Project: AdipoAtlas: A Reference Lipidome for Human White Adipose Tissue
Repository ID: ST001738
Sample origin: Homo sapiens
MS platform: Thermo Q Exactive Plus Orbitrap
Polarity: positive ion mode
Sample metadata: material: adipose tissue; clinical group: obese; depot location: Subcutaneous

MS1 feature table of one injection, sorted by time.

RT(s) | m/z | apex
2017 | 220.934 | 6.6e5
2017 | 125.986 | 1.6e6
2018 | 149.023 | 6.3e5
2018 | 100.076 | 5.7e6
2018 | 167.013 | 1.1e6
2021 | 103.956 | 1.3e6
2021 | 125.986 | 1.6e6
2022 | 167.013 | 9.6e5
2023 | 141.000 | 2.6e6
2023 | 214.085 | 6.1e5
2023 | 102.092 | 1.9e6
2025 | 100.076 | 5.1e6
2025 | 288.922 | 7.6e5
2027 | 141.000 | 2.3e6
2027 | 214.085 | 6.8e5
2027 | 214.095 | 5.2e5
2028 | 149.023 | 6.1e5
2028 | 114.092 | 8.5e5
2029 | 102.092 | 1.9e6
2031 | 105.954 | 6.0e5
2033 | 114.092 | 7.9e5
2033 | 214.084 | 7.1e5
2034 | 125.986 | 1.6e6
2034 | 105.954 | 5.5e5
2034 | 100.076 | 5.4e6
2035 | 220.934 | 6.1e5
2036 | 125.986 | 1.5e6
2038 | 121.966 | 8.2e5
2038 | 214.085 | 7.0e5
2039 | 102.092 | 1.9e6
